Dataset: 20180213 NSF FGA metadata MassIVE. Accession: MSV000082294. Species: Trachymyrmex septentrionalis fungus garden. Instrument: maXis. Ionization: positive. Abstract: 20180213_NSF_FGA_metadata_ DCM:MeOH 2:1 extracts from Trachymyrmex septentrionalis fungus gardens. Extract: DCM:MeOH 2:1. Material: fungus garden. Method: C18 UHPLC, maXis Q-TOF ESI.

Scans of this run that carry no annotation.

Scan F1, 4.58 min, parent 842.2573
strong (>30%): 133.0857
medium (5-30%): 177.1132 221.1378 175.0968 178.1138 102.0692 223.1580 265.1689 146.0965 134.0908 201.1105 125.0846 210.1150 131.0727 397.2467 191.7682 218.1045 203.1022 315.1996 155.0913 139.0746 111.0740 128.9518 309.1607 166.0871 376.2097 338.1725 755.1848 305.1577 330.9722 525.2967
weak (<5%): 267.1733 182.0608 455.4635 199.0915 285.1566

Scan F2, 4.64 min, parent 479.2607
strong (>30%): 251.1247
medium (5-30%): 252.1307 251.0797 196.0915 165.0731 139.0543 133.0888 178.1159 321.0785 432.4885 341.2365 177.1247 252.0934 339.1138 436.9878 267.0881 456.9946 189.0430 220.9589 277.0891 265.0761 269.1438 352.9215 165.0340 281.0484 331.1808 393.2123 203.0290
weak (<5%): 207.0549 171.8979 248.9971 454.2161 209.9613 375.2833

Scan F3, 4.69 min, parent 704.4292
strong (>30%): 133.0862 177.1130 644.0093
medium (5-30%): 102.0697 221.1342 124.0784 117.0911 144.0764 146.0989 226.0941 168.1020 263.1474 457.1943 193.1129 569.3275 155.0968 250.8056 188.1014 131.0690 190.1205 218.0963 701.3909 403.7085 114.0643 645.0087 530.9819 210.1201 280.1591 386.1683 648.3322 201.1107 383.1946 374.8842 357.1957 392.1714 501.5009

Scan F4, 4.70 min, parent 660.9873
strong (>30%): 133.0854
medium (5-30%): 602.0326 210.1149 188.0965 177.1091 168.1064 206.7859 368.2553 245.1064 625.0508 315.1570 554.2760 635.4169 392.8504 276.1455 630.3128 180.0593 641.4997 113.0619 283.1894 116.0773 472.2435 557.2924 330.9911 476.1086 420.2320 600.3204 471.2525 507.2885 515.0659 552.3179 570.4828 265.0715 477.0458 582.0018 175.1488

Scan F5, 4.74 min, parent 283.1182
strong (>30%): 119.0490
medium (5-30%): 111.0840 168.1449 120.0588 243.1801 173.0934 220.0074 167.1549 112.9905 211.0334 179.9818 123.0442
weak (<5%): 262.9299

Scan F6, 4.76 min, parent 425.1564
strong (>30%): 425.1590
medium (5-30%): 359.2526 168.9855 252.1320 319.2675 176.8902 198.1257 251.1163 291.8612 137.0941 309.2135 204.8822 373.9480 215.0108 218.1118 270.0327 282.1424 282.9556

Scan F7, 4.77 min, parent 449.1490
strong (>30%): 337.0254 225.1948 393.0899
medium (5-30%): 226.1982 394.0893 260.9911 175.0116 119.0465 227.0533 355.0306 283.1106 229.0872 119.0297 271.0616 228.1983 338.0320 95.0843 197.0338 239.0396
weak (<5%): 163.0157 447.3113 228.0529 262.8351 247.1187 342.8254 339.0266 133.0678 336.9831 164.0317 235.0763

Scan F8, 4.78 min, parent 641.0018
strong (>30%): 602.0215 175.0929 177.1114 496.6650 111.0710 641.0085 168.1043 585.9971 166.0962 133.0814
medium (5-30%): 155.0919 221.1377 188.9267 265.1560 567.0439 172.0405 471.2527 290.9887 638.0353 513.7809 553.8221 261.8069 416.2209 605.3376 267.0888 520.9474 342.8401 414.2594 516.1245 462.7587 514.1788 136.9184 413.2662 623.0217 525.2697 223.1358

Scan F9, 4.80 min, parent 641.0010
strong (>30%): 602.0215
medium (5-30%): 166.0894 603.0253 177.1135 207.1385 431.8788 347.0458 452.5258 495.0099 339.0259 188.1076 303.0105 394.1717 178.1076 249.1486 600.0051 619.9647 167.9778 596.0108 207.0710 510.9450 133.0869 539.9968 591.3384 346.8027 567.6477 579.3055 582.0241 358.9839 536.9177 617.9581 211.0213 369.2154 159.0995 433.0633 505.1132

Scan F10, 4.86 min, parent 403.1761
strong (>30%): 119.0503 120.0518
medium (5-30%): 138.0662 145.0488 237.1074 112.0475 319.9594 259.0558 195.0805 225.9044 228.1216 298.1947 400.1663 345.0064 353.9610 248.9134 205.9447 311.9532 299.2111 278.9814 323.2234 364.2526

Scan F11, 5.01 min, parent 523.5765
strong (>30%): 409.1641 410.1811 185.0092 182.9496 140.9915 372.9442 369.0582 491.2763 139.0139 161.0148 202.8738 439.0120 485.0928 105.0714 425.1208 277.0164 318.9407 136.0879 295.0852 142.9984 444.1312 465.2571 155.0037 342.9067 429.1296 172.9409 485.0325 484.2608 256.8653 304.1688 297.2353 287.1430 322.8411
medium (5-30%): 463.0859 479.1183 341.0902

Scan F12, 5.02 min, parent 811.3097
strong (>30%): 425.1391
medium (5-30%): 426.1366 427.1395 409.1609 135.0913 423.1926 190.0896
weak (<5%): 256.9968 473.1504 424.4063
